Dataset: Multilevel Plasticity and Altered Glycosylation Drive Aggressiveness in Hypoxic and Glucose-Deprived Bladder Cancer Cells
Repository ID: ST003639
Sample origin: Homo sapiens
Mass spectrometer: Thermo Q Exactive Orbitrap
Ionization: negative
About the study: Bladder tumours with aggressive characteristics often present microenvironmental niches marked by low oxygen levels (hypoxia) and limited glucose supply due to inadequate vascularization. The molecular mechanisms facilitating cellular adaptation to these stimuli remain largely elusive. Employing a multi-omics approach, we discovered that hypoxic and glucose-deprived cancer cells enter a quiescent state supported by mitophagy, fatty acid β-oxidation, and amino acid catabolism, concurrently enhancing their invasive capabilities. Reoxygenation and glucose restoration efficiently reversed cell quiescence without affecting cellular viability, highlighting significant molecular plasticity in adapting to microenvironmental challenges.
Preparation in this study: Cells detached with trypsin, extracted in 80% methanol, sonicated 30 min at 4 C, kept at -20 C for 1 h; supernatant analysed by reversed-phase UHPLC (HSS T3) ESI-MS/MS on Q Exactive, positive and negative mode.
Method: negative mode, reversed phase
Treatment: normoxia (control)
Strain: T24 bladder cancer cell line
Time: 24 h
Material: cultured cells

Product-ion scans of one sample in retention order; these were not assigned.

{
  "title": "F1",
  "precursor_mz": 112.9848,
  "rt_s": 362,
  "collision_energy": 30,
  "ions": {"68.995": 100, "112.985": 3}
}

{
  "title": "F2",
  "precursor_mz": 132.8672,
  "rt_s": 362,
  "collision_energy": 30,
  "ions": {"61.987": 1, "68.994": 8, "95.898": 1, "104.965": 1, "115.003": 1, "132.867": 100}
}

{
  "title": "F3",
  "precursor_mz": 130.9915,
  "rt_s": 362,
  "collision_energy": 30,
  "ions": {"61.987": 100, "102.988": 4}
}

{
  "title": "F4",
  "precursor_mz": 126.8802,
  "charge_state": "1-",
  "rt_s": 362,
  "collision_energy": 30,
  "ions": {"50.160": 3, "53.543": 4, "60.367": 3, "83.747": 4, "117.321": 5, "120.670": 6, "126.880": 100}
}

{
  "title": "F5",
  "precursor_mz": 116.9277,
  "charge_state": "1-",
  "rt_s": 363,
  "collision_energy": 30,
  "ions": {"59.013": 1, "66.008": 5, "73.028": 2, "99.925": 27, "100.926": 1, "113.946": 1, "116.928": 100}
}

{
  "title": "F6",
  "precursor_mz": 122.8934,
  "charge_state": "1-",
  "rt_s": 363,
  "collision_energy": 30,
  "ions": {"51.246": 10, "52.081": 12, "53.617": 9, "54.207": 9, "74.489": 10, "86.210": 11, "122.893": 100}
}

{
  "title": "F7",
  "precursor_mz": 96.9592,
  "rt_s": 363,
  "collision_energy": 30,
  "ions": {"78.958": 29, "79.956": 6, "96.959": 100}
}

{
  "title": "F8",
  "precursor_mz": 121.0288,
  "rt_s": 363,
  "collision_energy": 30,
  "ions": {"56.300": 4, "59.555": 4, "61.987": 5, "62.289": 4, "71.799": 4, "73.391": 5, "93.033": 10, "95.702": 4, "121.029": 100}
}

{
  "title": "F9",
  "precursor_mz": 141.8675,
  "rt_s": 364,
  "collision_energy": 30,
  "ions": {"50.936": 3, "123.901": 15, "134.128": 4, "141.868": 100}
}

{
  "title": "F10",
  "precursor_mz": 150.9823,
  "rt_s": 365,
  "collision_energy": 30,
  "ions": {"61.987": 6, "63.002": 40, "94.992": 5, "103.919": 7, "106.956": 4, "106.992": 100, "122.951": 15, "136.016": 37}
}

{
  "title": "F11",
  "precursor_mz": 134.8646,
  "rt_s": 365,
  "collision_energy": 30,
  "ions": {"85.091": 1, "90.997": 1, "91.922": 2, "134.865": 100}
}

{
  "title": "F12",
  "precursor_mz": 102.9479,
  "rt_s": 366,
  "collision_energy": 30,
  "ions": {"59.013": 17, "79.061": 21, "87.924": 100}
}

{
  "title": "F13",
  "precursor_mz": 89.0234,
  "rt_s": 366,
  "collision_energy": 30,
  "ions": {"52.860": 3, "54.616": 3, "55.464": 3, "56.597": 3, "58.796": 3, "61.550": 3, "65.688": 3, "74.189": 3, "75.651": 3, "83.846": 3, "89.023": 100}
}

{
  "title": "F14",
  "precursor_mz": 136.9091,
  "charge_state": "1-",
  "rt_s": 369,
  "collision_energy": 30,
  "ions": {"92.919": 100, "93.033": 14, "108.021": 8}
}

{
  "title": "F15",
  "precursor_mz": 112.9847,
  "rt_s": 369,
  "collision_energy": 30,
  "ions": {"68.995": 100}
}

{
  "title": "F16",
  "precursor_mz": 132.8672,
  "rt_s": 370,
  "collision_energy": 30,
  "ions": {"52.013": 1, "68.994": 5, "111.000": 1, "112.984": 2, "132.867": 100}
}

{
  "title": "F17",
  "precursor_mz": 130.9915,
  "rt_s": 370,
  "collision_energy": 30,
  "ions": {"61.987": 100}
}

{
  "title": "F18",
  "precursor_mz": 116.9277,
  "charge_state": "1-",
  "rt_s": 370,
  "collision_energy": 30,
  "ions": {"50.979": 1, "59.012": 2, "66.009": 5, "73.028": 2, "80.879": 1, "99.925": 28, "116.928": 100}
}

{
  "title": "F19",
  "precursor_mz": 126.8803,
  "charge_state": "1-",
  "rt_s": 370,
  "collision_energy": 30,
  "ions": {"52.348": 5, "52.471": 7, "59.183": 7, "60.759": 7, "78.351": 7, "87.147": 6, "103.706": 9, "119.626": 7, "126.880": 100}
}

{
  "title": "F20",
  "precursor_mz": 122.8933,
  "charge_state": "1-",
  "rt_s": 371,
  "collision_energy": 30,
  "ions": {"53.414": 8, "62.825": 7, "85.246": 10, "85.648": 9, "86.550": 10, "122.894": 100}
}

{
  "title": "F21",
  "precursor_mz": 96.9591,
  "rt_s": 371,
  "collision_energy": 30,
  "ions": {"78.958": 29, "79.956": 5, "96.959": 100}
}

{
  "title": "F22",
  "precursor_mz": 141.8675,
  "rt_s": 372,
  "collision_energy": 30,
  "ions": {"50.305": 3, "52.322": 3, "92.629": 5, "98.146": 4, "99.925": 6, "120.239": 5, "123.902": 18, "141.868": 100}
}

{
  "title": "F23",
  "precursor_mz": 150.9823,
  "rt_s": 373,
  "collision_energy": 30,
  "ions": {"61.987": 6, "63.002": 48, "98.857": 6, "103.919": 5, "106.957": 6, "106.992": 100, "122.951": 9, "123.897": 5, "136.016": 65, "150.983": 6}
}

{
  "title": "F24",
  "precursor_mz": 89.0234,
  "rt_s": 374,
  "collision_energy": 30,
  "ions": {"51.815": 2, "53.791": 3, "59.013": 3, "64.593": 3, "64.597": 3, "71.095": 3, "73.785": 3, "75.768": 3, "89.023": 100}
}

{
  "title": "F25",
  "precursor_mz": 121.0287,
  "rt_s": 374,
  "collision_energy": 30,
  "ions": {"55.723": 4, "62.791": 4, "66.499": 5, "74.892": 4, "93.034": 19, "121.029": 100}
}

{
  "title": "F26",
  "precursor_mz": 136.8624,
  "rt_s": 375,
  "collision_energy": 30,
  "ions": {"92.919": 100, "93.033": 17, "136.862": 100}
}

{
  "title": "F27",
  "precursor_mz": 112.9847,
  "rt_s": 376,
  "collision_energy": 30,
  "ions": {"68.995": 100, "112.985": 3}
}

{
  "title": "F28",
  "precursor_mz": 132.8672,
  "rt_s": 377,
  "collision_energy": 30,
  "ions": {"61.987": 1, "68.995": 8, "78.010": 1, "104.085": 1, "112.985": 2, "132.867": 100}
}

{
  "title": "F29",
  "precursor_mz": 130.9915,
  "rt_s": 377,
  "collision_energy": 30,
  "ions": {"61.987": 100, "102.988": 4}
}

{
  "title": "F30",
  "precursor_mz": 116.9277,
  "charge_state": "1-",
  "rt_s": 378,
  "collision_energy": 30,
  "ions": {"66.008": 6, "73.028": 4, "77.917": 1, "99.925": 31, "100.925": 1, "101.883": 1, "116.928": 100}
}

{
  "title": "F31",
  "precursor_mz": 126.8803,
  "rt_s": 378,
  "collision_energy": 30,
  "ions": {"53.077": 4, "80.931": 6, "86.988": 5, "107.095": 6, "126.880": 100}
}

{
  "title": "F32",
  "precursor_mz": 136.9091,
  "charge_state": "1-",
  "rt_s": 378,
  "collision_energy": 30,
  "ions": {"92.919": 100, "93.034": 20, "103.863": 4, "108.021": 7, "128.924": 4}
}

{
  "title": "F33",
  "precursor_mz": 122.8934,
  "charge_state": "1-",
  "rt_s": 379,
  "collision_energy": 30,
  "ions": {"79.870": 15, "95.013": 27, "122.894": 100}
}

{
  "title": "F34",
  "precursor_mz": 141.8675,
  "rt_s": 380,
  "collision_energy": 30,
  "ions": {"59.638": 4, "100.429": 4, "123.901": 9, "141.868": 100}
}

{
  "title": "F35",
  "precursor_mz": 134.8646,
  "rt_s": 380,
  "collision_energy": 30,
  "ions": {"74.017": 1, "78.900": 1, "101.087": 1, "103.991": 1, "134.865": 100}
}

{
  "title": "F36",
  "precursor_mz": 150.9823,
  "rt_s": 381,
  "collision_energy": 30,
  "ions": {"59.961": 4, "61.987": 8, "63.002": 40, "74.940": 4, "83.024": 5, "83.946": 4, "103.920": 5, "106.956": 6, "106.992": 100, "122.951": 12, "136.016": 55}
}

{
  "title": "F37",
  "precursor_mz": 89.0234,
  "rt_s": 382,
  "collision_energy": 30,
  "ions": {"53.170": 3, "53.264": 3, "55.302": 4, "74.054": 3, "85.259": 3, "89.023": 100}
}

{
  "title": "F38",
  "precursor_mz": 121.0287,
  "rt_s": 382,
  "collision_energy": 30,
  "ions": {"52.648": 3, "61.987": 5, "64.169": 4, "65.677": 4, "66.110": 4, "77.285": 4, "79.511": 4, "116.889": 4, "121.029": 100}
}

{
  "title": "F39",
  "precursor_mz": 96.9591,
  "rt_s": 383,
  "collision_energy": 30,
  "ions": {"78.958": 30, "79.956": 6, "96.959": 100}
}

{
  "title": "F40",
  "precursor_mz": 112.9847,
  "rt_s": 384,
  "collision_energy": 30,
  "ions": {"68.995": 100, "112.985": 3}
}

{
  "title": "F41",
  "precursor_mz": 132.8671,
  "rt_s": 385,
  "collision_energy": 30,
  "ions": {"61.987": 2, "68.994": 10, "87.975": 1, "115.003": 2, "132.867": 100}
}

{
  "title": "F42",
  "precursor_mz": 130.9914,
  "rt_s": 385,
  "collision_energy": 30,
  "ions": {"61.987": 100}
}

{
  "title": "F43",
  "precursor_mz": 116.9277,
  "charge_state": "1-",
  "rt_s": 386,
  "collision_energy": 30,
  "ions": {"61.906": 1, "66.009": 4, "73.028": 1, "99.925": 26, "116.928": 100}
}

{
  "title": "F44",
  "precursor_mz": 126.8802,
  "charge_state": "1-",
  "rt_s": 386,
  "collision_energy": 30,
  "ions": {"66.988": 6, "126.880": 100}
}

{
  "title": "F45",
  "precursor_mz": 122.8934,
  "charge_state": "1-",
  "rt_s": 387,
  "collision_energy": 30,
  "ions": {"57.978": 11, "115.116": 15, "122.894": 100}
}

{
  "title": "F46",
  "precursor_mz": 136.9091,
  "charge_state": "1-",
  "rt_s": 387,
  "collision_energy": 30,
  "ions": {"50.005": 3, "92.919": 100, "93.033": 8, "93.919": 4, "108.021": 6, "108.936": 4, "109.029": 4}
}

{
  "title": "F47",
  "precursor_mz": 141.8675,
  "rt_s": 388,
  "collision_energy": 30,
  "ions": {"77.140": 4, "79.724": 4, "101.287": 4, "123.901": 17, "141.868": 100}
}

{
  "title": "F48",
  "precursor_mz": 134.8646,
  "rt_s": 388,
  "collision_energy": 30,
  "ions": {"54.017": 1, "91.922": 1, "134.865": 100}
}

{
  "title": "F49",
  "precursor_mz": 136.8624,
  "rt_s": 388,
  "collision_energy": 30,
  "ions": {"87.924": 4, "91.922": 4, "92.919": 98, "93.033": 17, "99.893": 4, "100.048": 3, "108.021": 4, "136.862": 100}
}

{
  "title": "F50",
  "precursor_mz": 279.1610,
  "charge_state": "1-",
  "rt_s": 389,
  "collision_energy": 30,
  "ions": {"54.909": 41, "66.931": 39, "89.988": 44, "107.085": 46, "134.919": 40, "136.932": 47, "148.949": 57, "164.977": 78, "164.989": 66, "178.100": 87, "207.139": 94, "279.162": 100}
}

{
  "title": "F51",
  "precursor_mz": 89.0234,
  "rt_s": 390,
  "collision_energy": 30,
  "ions": {"69.692": 4, "84.114": 4, "89.023": 100}
}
